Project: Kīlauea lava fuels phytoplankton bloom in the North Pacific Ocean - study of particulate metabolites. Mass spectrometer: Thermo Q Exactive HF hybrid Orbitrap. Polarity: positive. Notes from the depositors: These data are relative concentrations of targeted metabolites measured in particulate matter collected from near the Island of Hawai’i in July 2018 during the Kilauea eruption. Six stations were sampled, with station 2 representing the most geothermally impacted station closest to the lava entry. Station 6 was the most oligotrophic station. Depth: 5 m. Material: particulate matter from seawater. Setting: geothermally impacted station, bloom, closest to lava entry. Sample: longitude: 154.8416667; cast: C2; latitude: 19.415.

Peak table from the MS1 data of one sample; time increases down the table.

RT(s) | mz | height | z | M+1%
554 | 111.0206 | 4.8e5 | - | -
554 | 295.1906 | 1.0e5 | - | -
554 | 102.0917 | 7.0e4 | - | -
555 | 321.2427 | 6.2e4 | - | -
555 | 295.2269 | 5.1e4 | - | -
555 | 111.5222 | 4.9e4 | - | -
556 | 188.5634 | 1.5e5 | - | -
556 | 197.0198 | 4.5e4 | - | -
557 | 95.0490 | 1.5e5 | - | -
557 | 188.5635 | 1.7e5 | - | -
557 | 335.2218 | 3.9e4 | - | -
557 | 271.1905 | 1.2e5 | - | -
557 | 244.2636 | 8.2e4 | - | -
557 | 352.2484 | 4.5e4 | - | -
558 | 125.0381 | 1.5e5 | - | -
558 | 415.2116 | 4.4e4 | - | -
558 | 102.0410 | 7.1e4 | - | -
559 | 188.5634 | 1.6e5 | - | -
559 | 111.5221 | 4.4e4 | - | -
560 | 333.2061 | 7.6e4 | 1 | 30
560 | 122.5384 | 4.0e4 | - | -
560 | 111.0206 | 4.9e5 | - | -
560 | 158.9811 | 2.1e5 | - | -
560 | 188.5634 | 1.8e5 | - | -
561 | 269.2112 | 5.6e4 | - | -
561 | 156.9907 | 1.7e5 | - | -
561 | 146.5187 | 3.9e4 | - | -
562 | 272.2585 | 8.5e5 | 1 | 18
562 | 321.2425 | 9.2e4 | 1 | 23
562 | 254.2479 | 7.9e4 | - | -
562 | 200.2373 | 4.3e4 | - | -
562 | 227.2006 | 7.0e4 | - | -
562 | 180.1747 | 4.4e4 | - | -
563 | 170.4693 | 7.2e4 | - | -
563 | 226.1802 | 6.3e4 | - | -
563 | 288.2898 | 1.1e5 | 1 | 25
563 | 102.0917 | 6.9e4 | - | -
563 | 156.9907 | 1.6e5 | - | -
563 | 102.0275 | 8.4e4 | - | -
563 | 144.9687 | 4.3e4 | - | -
564 | 243.1956 | 2.5e5 | 1 | 18
564 | 101.7687 | 3.8e4 | - | -
564 | 110.5220 | 6.4e5 | - | -
565 | 188.5635 | 1.9e5 | - | -
565 | 102.0412 | 7.2e4 | - | -
565 | 297.2425 | 4.6e4 | - | -
566 | 122.5567 | 4.0e4 | - | -
566 | 183.9877 | 3.7e4 | - | -
566 | 111.5222 | 4.4e4 | - | -
566 | 209.0768 | 8.3e4 | - | -
566 | 333.2061 | 5.3e4 | - | -
567 | 288.2534 | 1.7e5 | 1 | 18
567 | 156.9907 | 1.8e5 | - | -
567 | 327.0080 | 5.8e4 | - | -
567 | 368.0346 | 4.2e4 | - | -
567 | 222.6118 | 5.6e4 | - | -
567 | 313.2374 | 4.4e4 | - | -
567 | 265.1800 | 4.0e4 | - | -
567 | 144.9935 | 3.8e4 | - | -
568 | 95.0496 | 1.5e5 | - | -
568 | 156.9906 | 1.4e5 | - | -
569 | 102.0917 | 6.6e4 | - | -
569 | 288.2898 | 3.9e5 | 1 | 20
569 | 330.2640 | 3.7e4 | - | -
570 | 295.2269 | 5.3e4 | - | -
570 | 244.2636 | 5.3e4 | - | -
570 | 321.2425 | 8.5e4 | - | -
571 | 222.6102 | 6.0e4 | - | -
571 | 239.1279 | 1.3e5 | 1 | 17
571 | 156.9907 | 1.8e5 | - | -
571 | 194.0215 | 6.1e4 | - | -
572 | 102.0917 | 7.5e4 | - | -
572 | 183.9886 | 3.8e4 | - | -
572 | 211.1693 | 4.6e4 | - | -
573 | 111.5221 | 4.4e4 | - | -
573 | 122.5384 | 4.0e4 | - | -
574 | 334.8718 | 4.5e4 | - | -
574 | 197.0202 | 6.3e4 | - | -
574 | 222.6118 | 5.3e4 | - | -
575 | 102.0917 | 6.5e4 | - | -
575 | 437.1937 | 6.2e4 | - | -
575 | 223.0637 | 5.2e4 | - | -
575 | 144.9939 | 4.0e4 | - | -
575 | 267.1955 | 3.8e4 | - | -
576 | 432.2384 | 6.3e5 | 1 | 28
576 | 460.2696 | 3.0e5 | 1 | 34
576 | 188.5634 | 1.9e5 | - | -
576 | 119.0857 | 6.6e4 | - | -
576 | 281.1384 | 4.6e4 | - | -
576 | 345.2273 | 4.4e4 | - | -
576 | 297.2425 | 1.2e5 | - | -
576 | 90.0089 | 4.1e4 | - | -
576 | 102.0412 | 8.2e4 | - | -
576 | 135.0805 | 4.6e4 | - | -
576 | 122.5563 | 4.3e4 | - | -
577 | 209.0767 | 7.2e4 | - | -
577 | 119.0858 | 6.1e4 | - | -
577 | 144.9685 | 4.6e4 | - | -
577 | 156.9906 | 1.7e5 | - | -
577 | 111.5221 | 4.6e4 | - | -
578 | 258.2792 | 2.0e5 | 1 | 16
578 | 288.2897 | 6.4e5 | 1 | 16
578 | 95.0496 | 1.8e5 | - | -
578 | 251.1642 | 1.5e5 | 1 | 19
579 | 188.5634 | 2.1e5 | - | -
579 | 111.5220 | 4.1e4 | - | -
579 | 156.9906 | 1.6e5 | - | -
579 | 352.2483 | 6.7e4 | - | -
579 | 273.2060 | 4.0e4 | - | -
580 | 102.0274 | 8.4e4 | - | -
580 | 299.2007 | 6.4e4 | - | -
580 | 111.0205 | 4.1e5 | - | -
580 | 188.5634 | 2.0e5 | - | -
580 | 317.2112 | 6.7e4 | - | -
580 | 244.2636 | 4.4e4 | - | -
581 | 104.0307 | 6.0e5 | - | -
581 | 293.2112 | 3.9e5 | 1 | 23
581 | 184.0374 | 7.8e4 | - | -
581 | 233.1901 | 6.6e4 | - | -
582 | 140.0213 | 5.0e5 | - | -
582 | 209.0768 | 7.8e4 | - | -
582 | 197.0202 | 6.0e4 | - | -
582 | 273.1850 | 4.2e4 | - | -
582 | 102.0917 | 7.2e4 | - | -
583 | 156.9907 | 1.7e5 | - | -
583 | 282.2066 | 4.8e4 | - | -
583 | 154.0050 | 6.5e4 | - | -
584 | 325.2011 | 5.5e4 | - | -
584 | 222.6117 | 5.3e4 | - | -
584 | 183.9884 | 4.2e4 | - | -
584 | 111.5219 | 3.8e4 | - | -
585 | 156.9907 | 1.6e5 | - | -
585 | 214.2531 | 8.7e4 | - | -
585 | 102.0414 | 8.1e4 | - | -
585 | 102.0259 | 6.7e4 | - | -
585 | 122.5573 | 4.4e4 | - | -
585 | 144.9949 | 4.2e4 | - | -
585 | 149.0597 | 1.0e5 | - | -
585 | 111.5221 | 4.1e4 | - | -
586 | 325.8802 | 8.0e4 | - | -
587 | 209.0768 | 7.8e4 | - | -
587 | 222.6098 | 6.0e4 | - | -
588 | 199.9880 | 6.2e5 | 1 | 6
588 | 293.2111 | 4.4e5 | 1 | 19
588 | 188.5634 | 1.8e5 | - | -
588 | 109.0227 | 4.8e5 | - | -
588 | 285.2061 | 9.6e4 | - | -
588 | 102.0917 | 7.5e4 | - | -
588 | 311.2218 | 6.2e4 | - | -
588 | 122.5384 | 4.4e4 | - | -
588 | 101.7688 | 3.9e4 | - | -
589 | 267.1955 | 5.3e4 | - | -
589 | 249.1850 | 4.9e4 | - | -
589 | 253.2163 | 5.1e4 | - | -
589 | 197.0202 | 6.3e4 | - | -
589 | 466.3167 | 6.3e4 | - | -
590 | 111.0206 | 4.7e5 | - | -
590 | 299.2581 | 4.6e4 | - | -
591 | 275.2007 | 4.4e4 | - | -
591 | 200.9913 | 3.8e4 | - | -
592 | 111.0205 | 4.0e5 | - | -
592 | 188.5635 | 1.7e5 | - | -
592 | 122.5566 | 4.4e4 | - | -
593 | 280.1908 | 2.1e5 | 1 | 19
593 | 156.9907 | 1.6e5 | - | -
593 | 209.0767 | 6.7e4 | - | -
593 | 102.0254 | 4.5e4 | - | -
593 | 267.1721 | 3.9e4 | - | -
594 | 102.0414 | 7.5e4 | - | -
594 | 209.1537 | 3.8e4 | - | -
594 | 111.0206 | 4.4e5 | - | -
594 | 95.0496 | 1.4e5 | - | -
595 | 111.5222 | 4.7e4 | - | -
595 | 200.2009 | 7.0e4 | - | -
595 | 257.2112 | 8.4e4 | - | -
595 | 197.0201 | 5.4e4 | - | -
596 | 199.9881 | 6.2e5 | - | -
596 | 106.0292 | 6.9e4 | - | -
596 | 125.0381 | 1.3e5 | - | -
596 | 349.2143 | 6.2e4 | - | -
596 | 222.6114 | 5.0e4 | - | -
598 | 101.7687 | 3.8e4 | - | -
598 | 102.3009 | 3.8e4 | - | -
599 | 156.9907 | 1.5e5 | - | -
599 | 295.1906 | 1.3e5 | 1 | 26
599 | 277.1800 | 1.3e5 | 1 | 22
599 | 102.0917 | 7.6e4 | - | -
599 | 111.5222 | 4.9e4 | - | -
599 | 188.5634 | 1.6e5 | - | -
600 | 141.9835 | 4.3e4 | - | -
600 | 102.0917 | 7.8e4 | - | -
600 | 95.0496 | 1.5e5 | - | -
601 | 237.1486 | 1.9e5 | 1 | 17
601 | 274.0355 | 4.2e4 | - | -
601 | 102.0410 | 6.6e4 | - | -
601 | 167.5484 | 5.6e4 | - | -
601 | 103.9559 | 2.2e5 | - | -
601 | 331.2035 | 6.1e4 | - | -
602 | 188.5635 | 1.9e5 | - | -
602 | 315.1957 | 1.8e5 | 1 | 25
602 | 209.0768 | 8.6e4 | - | -
602 | 302.3055 | 2.7e5 | 1 | 18
603 | 295.2269 | 1.1e5 | - | -
603 | 277.2163 | 4.4e4 | - | -
603 | 111.5220 | 3.9e4 | - | -
603 | 620.3642 | 3.9e4 | - | -
603 | 197.0202 | 5.9e4 | - | -
603 | 188.5635 | 1.7e5 | - | -
603 | 156.9906 | 1.5e5 | - | -
603 | 288.9389 | 6.5e4 | - | -
604 | 102.0413 | 6.8e4 | - | -
604 | 122.5569 | 3.9e4 | - | -
605 | 399.1594 | 9.0e4 | - | -
605 | 167.0338 | 2.8e5 | - | -
605 | 287.0339 | 8.2e4 | - | -
605 | 121.0286 | 7.2e4 | - | -
605 | 301.1410 | 4.9e4 | - | -
605 | 190.0499 | 4.3e5 | 1 | 10
605 | 220.5965 | 7.7e4 | 2 | 37
606 | 147.0309 | 4.6e5 | - | -
606 | 111.0206 | 4.0e5 | - | -
606 | 209.0767 | 6.7e4 | - | -
607 | 155.1067 | 4.5e5 | 1 | 9
607 | 223.2057 | 3.8e5 | 1 | 13
607 | 215.6225 | 6.4e4 | - | -
607 | 195.1094 | 4.3e4 | - | -
607 | 251.2006 | 3.3e5 | 1 | 17
607 | 291.1930 | 1.3e5 | 1 | 22
607 | 167.5484 | 5.3e4 | - | -
607 | 314.2691 | 4.8e4 | - | -
607 | 348.1848 | 4.6e4 | - | -
608 | 181.0478 | 1.7e5 | - | -
608 | 102.0917 | 7.4e4 | - | -
608 | 102.0274 | 7.4e4 | - | -
608 | 122.5566 | 5.0e4 | - | -
608 | 225.0295 | 2.3e5 | - | -
608 | 349.2141 | 4.3e4 | - | -
608 | 255.2319 | 6.9e4 | - | -
609 | 331.2035 | 4.4e4 | - | -
609 | 183.9884 | 3.8e4 | - | -
610 | 304.6904 | 4.2e4 | - | -
610 | 209.0768 | 7.3e4 | - | -
610 | 109.5244 | 5.0e4 | - | -
611 | 239.1642 | 1.8e5 | 1 | 15
611 | 102.0917 | 7.5e4 | - | -
611 | 102.0274 | 6.7e4 | - | -
611 | 111.5221 | 5.1e4 | - | -
611 | 342.1917 | 3.7e4 | - | -
611 | 258.2793 | 1.9e5 | 1 | 16
611 | 123.5475 | 4.2e4 | - | -
612 | 102.0415 | 7.6e4 | - | -
612 | 102.0917 | 6.9e4 | - | -
612 | 122.5571 | 4.5e4 | - | -
612 | 123.0406 | 8.3e5 | - | -
613 | 325.2374 | 2.4e5 | 1 | 22
613 | 156.9907 | 1.5e5 | - | -
613 | 188.5635 | 1.4e5 | - | -
613 | 307.2268 | 1.1e5 | 1 | 21
613 | 347.2194 | 3.8e4 | - | -
613 | 111.5381 | 5.2e4 | - | -
613 | 222.6113 | 5.5e4 | - | -
613 | 293.2111 | 3.9e4 | - | -
614 | 156.9906 | 1.4e5 | - | -
615 | 221.1173 | 3.2e5 | 1 | 17
615 | 111.0206 | 4.4e5 | - | -
615 | 147.0440 | 1.6e5 | 1 | 12
615 | 165.0547 | 8.0e4 | - | -
615 | 259.1693 | 7.7e4 | - | -
615 | 102.0917 | 7.2e4 | - | -
615 | 240.1201 | 5.7e4 | - | -
615 | 203.1067 | 5.6e4 | - | -
616 | 219.6069 | 4.8e4 | - | -
616 | 258.2429 | 4.4e4 | - | -
616 | 251.2006 | 4.3e4 | - | -
616 | 209.0366 | 4.2e4 | - | -
617 | 110.5190 | 1.2e5 | - | -
617 | 111.5221 | 4.3e4 | - | -
617 | 301.2163 | 4.0e4 | - | -
617 | 188.5634 | 1.5e5 | - | -
617 | 156.9907 | 1.4e5 | - | -
617 | 102.0414 | 7.1e4 | - | -
617 | 102.0917 | 6.7e4 | - | -
617 | 122.5384 | 4.1e4 | - | -
617 | 399.2510 | 9.0e4 | - | -
617 | 144.9959 | 4.0e4 | - | -
617 | 122.5574 | 3.9e4 | - | -
618 | 199.9880 | 5.9e5 | - | -
618 | 156.9907 | 1.4e5 | - | -
619 | 327.2505 | 4.7e4 | - | -
619 | 130.5334 | 3.1e5 | - | -
619 | 131.5336 | 2.9e5 | - | -
619 | 305.2687 | 5.3e4 | - | -
619 | 322.2953 | 4.9e4 | - | -
619 | 132.0353 | 4.8e4 | - | -
620 | 124.5437 | 3.9e5 | - | -
620 | 307.2269 | 6.3e4 | - | -
620 | 261.2425 | 4.8e4 | - | -
620 | 125.0381 | 1.3e5 | - | -
621 | 156.9907 | 1.6e5 | - | -
621 | 209.0767 | 1.2e5 | - | -
621 | 163.0754 | 9.5e4 | - | -
621 | 111.5222 | 5.7e4 | - | -
621 | 186.1854 | 5.4e4 | - | -
621 | 167.5485 | 9.4e4 | - | -
621 | 323.8833 | 8.8e4 | - | -
621 | 102.0419 | 6.7e4 | - | -
621 | 216.0938 | 6.7e4 | - | -
621 | 197.0202 | 6.1e4 | - | -
621 | 198.1854 | 5.6e4 | - | -
621 | 228.2323 | 5.6e4 | - | -
621 | 274.0897 | 4.0e4 | - | -
621 | 200.9911 | 3.7e4 | - | -
622 | 188.5635 | 3.0e5 | - | -
622 | 102.0274 | 8.5e4 | - | -
622 | 102.0917 | 8.2e4 | - | -
622 | 122.5369 | 5.1e4 | - | -
622 | 144.9706 | 4.8e4 | - | -
622 | 142.0039 | 4.2e4 | - | -
622 | 95.0496 | 1.7e5 | - | -
622 | 312.2534 | 9.3e4 | - | -
622 | 148.1121 | 7.5e4 | - | -
622 | 222.6090 | 6.0e4 | - | -
623 | 301.2163 | 1.4e5 | 1 | 20
623 | 209.0768 | 1.0e5 | - | -
623 | 187.1264 | 5.9e4 | - | -
623 | 222.6110 | 5.1e4 | - | -
623 | 131.0351 | 3.9e4 | - | -
624 | 156.9907 | 1.5e5 | - | -
624 | 293.1748 | 1.1e5 | - | -
624 | 102.0917 | 9.5e4 | - | -
624 | 95.0496 | 1.8e5 | - | -
624 | 190.0582 | 4.1e4 | - | -
624 | 268.8814 | 5.3e4 | - | -
625 | 271.2268 | 2.7e5 | 1 | 19
626 | 209.0766 | 9.3e4 | - | -
626 | 144.9935 | 4.4e4 | - | -
626 | 102.0417 | 7.2e4 | - | -
626 | 122.5571 | 4.2e4 | - | -
626 | 156.9906 | 1.5e5 | - | -
626 | 196.5498 | 4.0e4 | - | -
627 | 199.9880 | 5.9e5 | 1 | 6
627 | 111.0206 | 5.2e5 | - | -
627 | 219.1744 | 6.0e4 | - | -
627 | 169.0088 | 6.0e4 | - | -
628 | 156.9907 | 1.5e5 | - | -
628 | 95.0496 | 1.5e5 | - | -
629 | 249.1850 | 2.6e5 | 1 | 16
629 | 124.0413 | 1.0e5 | - | -
629 | 156.9841 | 6.6e5 | - | -
629 | 188.5635 | 1.9e5 | 2 | 12
630 | 242.2843 | 1.9e5 | 1 | 20
630 | 102.0917 | 8.0e4 | - | -
630 | 321.2426 | 2.9e5 | 1 | 25
630 | 190.0583 | 3.9e4 | - | -
631 | 235.1694 | 6.5e5 | 1 | 16
631 | 97.5148 | 3.9e4 | - | -
631 | 222.6114 | 5.2e4 | - | -
631 | 197.0202 | 4.7e4 | - | -
632 | 94.5463 | 2.0e5 | - | -
632 | 316.3212 | 8.0e4 | 1 | 23
633 | 141.9835 | 4.2e4 | - | -
634 | 111.0205 | 4.4e5 | - | -
634 | 156.9907 | 1.5e5 | - | -
634 | 317.2113 | 7.3e4 | - | -
634 | 327.0782 | 4.1e5 | 1 | 18
634 | 102.0917 | 8.3e4 | - | -
634 | 222.6114 | 4.4e4 | - | -
634 | 326.1967 | 1.1e5 | - | -
636 | 111.0206 | 4.4e5 | - | -
636 | 278.9102 | 9.9e4 | - | -
636 | 309.9080 | 1.1e5 | - | -
636 | 324.8430 | 9.5e4 | - | -
636 | 276.9132 | 1.4e5 | - | -
636 | 102.0413 | 7.5e4 | - | -
636 | 122.5566 | 4.7e4 | - | -
637 | 321.2426 | 2.2e5 | 1 | 26
638 | 316.3212 | 8.7e4 | - | -
638 | 299.3057 | 4.0e4 | - | -
639 | 111.5222 | 4.4e4 | - | -
639 | 188.5635 | 1.5e5 | - | -
639 | 95.0496 | 1.2e5 | - | -
640 | 102.0275 | 7.5e4 | - | -
640 | 141.9835 | 3.8e4 | - | -
640 | 124.0413 | 1.1e5 | - | -
640 | 102.0413 | 7.9e4 | - | -
640 | 266.8844 | 5.8e4 | - | -
640 | 111.5380 | 4.7e4 | - | -
640 | 388.2121 | 6.9e4 | - | -
641 | 105.0339 | 7.3e4 | - | -
641 | 202.0036 | 6.1e4 | - | -
641 | 163.0754 | 5.4e5 | 1 | 12
641 | 279.1592 | 2.9e5 | 1 | 17
641 | 365.1362 | 1.8e5 | 1 | 26
641 | 343.1541 | 2.0e5 | 1 | 24
642 | 360.1807 | 1.5e5 | 1 | 23
642 | 174.9535 | 1.4e5 | - | -
642 | 212.0323 | 8.3e4 | - | -
642 | 131.0350 | 4.7e4 | - | -
643 | 277.1799 | 9.2e4 | - | -
643 | 111.5380 | 5.1e4 | - | -
